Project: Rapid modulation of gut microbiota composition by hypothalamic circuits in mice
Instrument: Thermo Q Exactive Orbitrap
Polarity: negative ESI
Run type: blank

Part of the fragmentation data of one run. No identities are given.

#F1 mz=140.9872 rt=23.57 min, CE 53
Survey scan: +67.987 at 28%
strong (>30%): 68.624 81.876 91.992 127.953

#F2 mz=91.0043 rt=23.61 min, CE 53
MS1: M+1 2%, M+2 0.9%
strong (>30%): 50.963 54.989 54.992 57.934 60.993 61.952 62.044 62.972 66.970 67.896 69.919 73.890 75.077 76.047 79.068 80.991 83.872 87.961

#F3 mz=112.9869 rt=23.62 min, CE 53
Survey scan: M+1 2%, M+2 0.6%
strong (>30%): 68.996
weak (<5%): 112.987

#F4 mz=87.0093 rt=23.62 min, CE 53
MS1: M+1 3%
strong (>30%): 87.010
medium (5-30%): 51.189 53.367 66.791 67.554

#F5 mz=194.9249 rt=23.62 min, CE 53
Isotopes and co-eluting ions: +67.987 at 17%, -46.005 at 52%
strong (>30%): 54.440 58.675 59.824 62.846 65.932 70.078 92.930 109.638 123.678 138.753 189.659

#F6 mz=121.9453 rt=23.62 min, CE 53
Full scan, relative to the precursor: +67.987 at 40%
strong (>30%): 61.988 94.031
medium (5-30%): 52.984 66.035 91.992

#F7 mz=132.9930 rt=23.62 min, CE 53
strong (>30%): 68.996 91.992
medium (5-30%): 121.964

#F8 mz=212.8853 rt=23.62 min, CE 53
strong (>30%): 61.988 91.992 120.900
medium (5-30%): 68.996

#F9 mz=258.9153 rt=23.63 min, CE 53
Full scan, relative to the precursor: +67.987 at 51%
strong (>30%): 68.996 69.901 70.066 91.991 102.950 215.951 216.817

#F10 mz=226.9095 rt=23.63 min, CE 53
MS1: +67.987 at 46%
strong (>30%): 61.988 89.927
medium (5-30%): 62.996 68.996 90.934 135.920 162.011 200.786

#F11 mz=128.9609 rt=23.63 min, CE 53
strong (>30%): 84.944
medium (5-30%): 51.038 51.450 54.234 56.269 63.329 64.346 119.244

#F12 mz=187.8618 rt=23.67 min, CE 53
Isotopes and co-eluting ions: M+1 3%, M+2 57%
strong (>30%): 61.988 141.869 159.880
medium (5-30%): 187.862

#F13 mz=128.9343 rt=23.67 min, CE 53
strong (>30%): 84.944
medium (5-30%): 53.050 73.210 76.580 85.480

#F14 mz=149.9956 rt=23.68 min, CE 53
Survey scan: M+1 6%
strong (>30%): 52.998 64.289 71.068 75.343 96.597 149.995

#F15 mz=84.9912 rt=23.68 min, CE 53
strong (>30%): 84.991
medium (5-30%): 54.119 62.521 76.485 76.922

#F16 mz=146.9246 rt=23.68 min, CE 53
strong (>30%): 61.988

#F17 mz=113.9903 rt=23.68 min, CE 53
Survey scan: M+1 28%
strong (>30%): 68.996 69.999
medium (5-30%): 64.155 73.799 79.993 82.770

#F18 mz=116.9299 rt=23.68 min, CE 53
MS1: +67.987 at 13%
strong (>30%): 91.991 99.927
medium (5-30%): 50.286 54.406 116.930

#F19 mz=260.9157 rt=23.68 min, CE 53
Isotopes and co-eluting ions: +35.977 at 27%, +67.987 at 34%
strong (>30%): 90.934 91.990 94.990 111.050 144.123 238.245

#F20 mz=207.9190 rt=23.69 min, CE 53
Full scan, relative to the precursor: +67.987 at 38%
strong (>30%): 61.988
medium (5-30%): 91.988 91.993 157.179

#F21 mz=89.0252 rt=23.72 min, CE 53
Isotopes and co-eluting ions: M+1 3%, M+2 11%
strong (>30%): 89.025
weak (<5%): 51.619 59.503

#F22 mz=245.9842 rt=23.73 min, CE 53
strong (>30%): 61.988

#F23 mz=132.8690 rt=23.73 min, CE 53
strong (>30%): 132.869
medium (5-30%): 68.996
weak (<5%): 51.969 67.026 91.875 112.986

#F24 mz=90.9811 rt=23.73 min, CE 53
strong (>30%): 50.001 50.464 50.548 55.372 60.822 60.892 60.915 83.525

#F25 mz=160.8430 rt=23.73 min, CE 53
strong (>30%): 91.994 160.844
medium (5-30%): 55.678 61.988 69.591 101.491

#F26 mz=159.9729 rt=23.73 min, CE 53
strong (>30%): 61.988
medium (5-30%): 91.991 141.870
weak (<5%): 55.824 68.873 104.502 113.788

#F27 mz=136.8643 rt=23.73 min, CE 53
strong (>30%): 93.035 136.864
medium (5-30%): 91.992 108.901

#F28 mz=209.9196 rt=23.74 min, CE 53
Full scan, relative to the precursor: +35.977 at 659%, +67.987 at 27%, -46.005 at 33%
strong (>30%): 61.988 89.926
medium (5-30%): 68.690 73.401 76.521 91.989 138.757

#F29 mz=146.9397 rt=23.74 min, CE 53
strong (>30%): 61.988

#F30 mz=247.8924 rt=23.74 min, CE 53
strong (>30%): 61.988
medium (5-30%): 63.993 91.993 94.909
weak (<5%): 66.027

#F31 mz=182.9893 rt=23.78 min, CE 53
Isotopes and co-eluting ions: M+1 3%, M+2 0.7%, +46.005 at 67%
strong (>30%): 68.996
medium (5-30%): 112.987

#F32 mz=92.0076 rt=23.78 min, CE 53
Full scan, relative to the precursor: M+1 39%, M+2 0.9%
strong (>30%): 51.334 70.696 73.032 86.654

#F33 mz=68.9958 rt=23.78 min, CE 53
strong (>30%): 50.413 51.028 51.852 52.691 54.145

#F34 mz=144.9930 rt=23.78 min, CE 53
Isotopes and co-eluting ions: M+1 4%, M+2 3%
strong (>30%): 78.966 80.996
medium (5-30%): 71.069 98.973

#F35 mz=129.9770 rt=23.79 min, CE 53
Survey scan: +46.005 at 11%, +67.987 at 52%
strong (>30%): 61.988
medium (5-30%): 91.991

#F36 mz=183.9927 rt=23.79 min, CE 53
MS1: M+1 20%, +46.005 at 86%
strong (>30%): 68.996 69.999
medium (5-30%): 112.987 113.990 137.906 155.035

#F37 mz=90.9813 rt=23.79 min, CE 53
strong (>30%): 50.830 65.479 70.823 80.732 85.268 88.557

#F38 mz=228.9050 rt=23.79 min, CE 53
strong (>30%): 68.996 112.987
medium (5-30%): 182.990

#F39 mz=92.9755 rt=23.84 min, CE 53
strong (>30%): 56.139 58.957 60.964

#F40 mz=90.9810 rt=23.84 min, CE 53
strong (>30%): 58.313 58.379 63.560 85.805

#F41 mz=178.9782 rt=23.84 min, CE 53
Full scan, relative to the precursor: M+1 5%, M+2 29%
strong (>30%): 84.991
medium (5-30%): 53.867 67.510 71.313 91.993 122.957 130.485

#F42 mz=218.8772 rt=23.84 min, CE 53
strong (>30%): 61.988
medium (5-30%): 91.993 154.949 169.940

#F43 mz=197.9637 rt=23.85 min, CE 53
strong (>30%): 61.988
medium (5-30%): 68.996 91.989
weak (<5%): 112.855

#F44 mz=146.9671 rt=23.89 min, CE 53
strong (>30%): 61.988

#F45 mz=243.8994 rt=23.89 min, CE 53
strong (>30%): 61.988
weak (<5%): 243.900

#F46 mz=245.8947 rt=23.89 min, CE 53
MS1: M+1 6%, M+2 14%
strong (>30%): 61.988

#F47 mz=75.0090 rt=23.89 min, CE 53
strong (>30%): 75.009
weak (<5%): 52.296 59.045 62.492 62.518

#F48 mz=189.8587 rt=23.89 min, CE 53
strong (>30%): 61.988 143.866 161.877
medium (5-30%): 91.990 122.133 139.046 155.136

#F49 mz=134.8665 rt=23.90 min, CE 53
strong (>30%): 134.867
medium (5-30%): 89.026 123.091
weak (<5%): 91.992

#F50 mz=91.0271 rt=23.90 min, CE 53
strong (>30%): 52.601 55.916 70.574 78.007 83.525 88.920

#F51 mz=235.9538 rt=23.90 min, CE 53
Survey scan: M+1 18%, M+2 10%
strong (>30%): 61.988
medium (5-30%): 50.313 57.431 58.287 59.865 83.843 118.563 130.206 168.070 214.289 216.156

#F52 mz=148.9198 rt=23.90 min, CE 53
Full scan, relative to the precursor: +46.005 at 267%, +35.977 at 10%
strong (>30%): 61.988 63.993 84.087
medium (5-30%): 78.992

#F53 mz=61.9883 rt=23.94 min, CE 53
strong (>30%): 61.988

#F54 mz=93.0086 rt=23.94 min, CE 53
strong (>30%): 63.776 65.015 79.120 82.509 93.010

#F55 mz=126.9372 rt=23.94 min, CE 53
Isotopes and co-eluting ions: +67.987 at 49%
strong (>30%): 82.947
medium (5-30%): 76.105 91.990

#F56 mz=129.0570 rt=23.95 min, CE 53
strong (>30%): 84.944
medium (5-30%): 58.032 60.328 77.568 104.797 114.192

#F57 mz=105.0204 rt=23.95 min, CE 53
strong (>30%): 59.014
medium (5-30%): 54.894 68.982 91.992

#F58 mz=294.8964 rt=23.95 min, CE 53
strong (>30%): 61.988 68.996
medium (5-30%): 50.792 60.089 61.161 69.173 82.396 86.145 112.495 120.607

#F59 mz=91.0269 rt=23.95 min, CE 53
strong (>30%): 57.974 67.362

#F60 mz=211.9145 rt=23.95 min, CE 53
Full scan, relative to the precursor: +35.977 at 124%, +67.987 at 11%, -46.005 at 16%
strong (>30%): 61.988 91.922
medium (5-30%): 91.990 187.110

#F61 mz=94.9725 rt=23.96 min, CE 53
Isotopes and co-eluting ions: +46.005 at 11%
strong (>30%): 57.905 59.957 65.741 91.368

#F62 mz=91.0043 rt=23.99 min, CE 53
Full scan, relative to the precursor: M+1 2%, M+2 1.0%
strong (>30%): 50.082 52.947 61.554 74.982 79.444 81.214

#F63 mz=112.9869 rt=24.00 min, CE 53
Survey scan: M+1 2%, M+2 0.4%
strong (>30%): 68.996

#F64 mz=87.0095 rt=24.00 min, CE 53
strong (>30%): 87.009
medium (5-30%): 60.096 75.113

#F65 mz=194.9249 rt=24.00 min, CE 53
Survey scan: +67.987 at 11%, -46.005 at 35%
strong (>30%): 75.903 91.922 91.994 92.930 132.154 150.832

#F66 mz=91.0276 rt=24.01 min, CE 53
strong (>30%): 50.935 61.461 61.706 61.892 79.065

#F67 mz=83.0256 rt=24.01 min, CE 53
strong (>30%): 83.026
medium (5-30%): 55.743 74.509

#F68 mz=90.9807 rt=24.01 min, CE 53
strong (>30%): 54.984 62.479 63.009 66.207

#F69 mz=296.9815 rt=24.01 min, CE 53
strong (>30%): 68.996
medium (5-30%): 61.988 83.107 91.993 112.987

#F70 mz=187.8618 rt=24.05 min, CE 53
strong (>30%): 61.988 141.870 159.880
weak (<5%): 187.862

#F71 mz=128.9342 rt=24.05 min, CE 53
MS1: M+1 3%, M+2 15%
strong (>30%): 84.944
medium (5-30%): 50.125 52.289 71.614 87.632 100.059 116.678 121.351

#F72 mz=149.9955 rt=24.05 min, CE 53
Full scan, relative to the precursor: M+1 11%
strong (>30%): 50.948 66.011 81.061 91.990 99.008 119.026 149.996

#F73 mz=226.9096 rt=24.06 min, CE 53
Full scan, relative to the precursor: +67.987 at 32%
strong (>30%): 61.988 89.926 90.934
medium (5-30%): 78.075 119.925 135.920 151.937
weak (<5%): 191.926 199.977

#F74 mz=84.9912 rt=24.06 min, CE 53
strong (>30%): 84.991
medium (5-30%): 51.326 71.524 80.971
